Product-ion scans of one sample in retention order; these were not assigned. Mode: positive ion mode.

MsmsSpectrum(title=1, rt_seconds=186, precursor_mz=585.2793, mz=[64.001, 75.045, 92.005, 92.010, 117.140, 120.044, 136.132, 365.954, 402.961, 416.207, 434.252, 454.132], int=[9, 17, 9, 18, 8, 100, 9, 8, 9, 37, 14, 9])

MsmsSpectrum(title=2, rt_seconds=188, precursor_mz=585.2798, mz=[75.044, 92.007, 120.044, 120.934, 238.292, 274.121, 289.183, 306.148, 338.174, 416.208, 434.254, 475.223, 503.221, 535.242], int=[71, 21, 100, 10, 11, 10, 11, 15, 18, 13, 16, 27, 50, 16])

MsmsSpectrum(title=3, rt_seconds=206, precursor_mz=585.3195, mz=[67.967, 69.985, 92.004, 92.010, 120.044, 434.253, 585.317], int=[6, 7, 16, 19, 16, 9, 100])

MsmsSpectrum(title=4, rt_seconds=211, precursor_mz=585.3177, mz=[50.989, 92.008, 95.005, 120.044, 122.978, 134.886, 362.095, 376.359, 477.232, 585.316], int=[6, 10, 7, 37, 8, 7, 8, 9, 10, 100])

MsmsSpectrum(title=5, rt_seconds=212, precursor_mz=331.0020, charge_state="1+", mz=[92.009, 98.984, 107.134, 124.027, 174.992, 176.989, 244.804, 252.997, 254.994, 305.343], int=[13, 100, 4, 3, 9, 11, 4, 8, 5, 3])

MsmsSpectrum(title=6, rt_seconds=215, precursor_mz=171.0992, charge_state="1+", mz=[69.071, 72.045, 83.086, 88.953, 89.071, 89.940, 92.009, 94.032, 130.966, 148.977, 171.099], int=[8, 15, 10, 19, 22, 13, 10, 7, 9, 26, 100])

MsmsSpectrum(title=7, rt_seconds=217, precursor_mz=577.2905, mz=[92.005, 120.044, 284.031, 368.221, 400.248, 431.408, 577.288], int=[24, 19, 9, 13, 23, 8, 100])

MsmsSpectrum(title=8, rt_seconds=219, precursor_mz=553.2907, mz=[82.074, 92.009, 100.882, 110.096, 116.989, 120.044, 123.106, 228.947, 346.199, 384.219, 434.254, 553.290], int=[3, 20, 4, 4, 4, 69, 4, 5, 6, 4, 6, 100])

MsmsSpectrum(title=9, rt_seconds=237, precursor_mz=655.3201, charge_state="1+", mz=[92.007, 143.041, 446.254, 464.263, 469.016, 605.280, 623.290, 637.305, 644.787, 655.319], int=[5, 5, 12, 36, 5, 15, 19, 7, 5, 100])

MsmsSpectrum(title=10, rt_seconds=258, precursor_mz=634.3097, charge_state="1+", mz=[92.006, 120.044, 238.144, 438.222, 466.277, 470.251, 575.271, 585.316, 607.299, 627.946], int=[21, 8, 6, 16, 7, 100, 21, 44, 92, 7])

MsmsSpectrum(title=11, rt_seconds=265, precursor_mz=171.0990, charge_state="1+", mz=[72.045, 83.086, 88.953, 89.071, 92.008, 94.032, 148.976, 171.099], int=[19, 6, 24, 17, 12, 9, 15, 100])

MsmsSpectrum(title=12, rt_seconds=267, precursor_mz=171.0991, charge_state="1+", mz=[72.045, 88.953, 89.071, 92.008, 94.032, 148.977, 171.099], int=[19, 34, 14, 28, 10, 13, 100])

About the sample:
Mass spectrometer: LTQ Orbitrap
Run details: method: positive mode, LTQ Orbitrap; material: pure plant-isolated natural compound; run type: standard
Data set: MSMS-Chooser-[PF017811-01]
MassIVE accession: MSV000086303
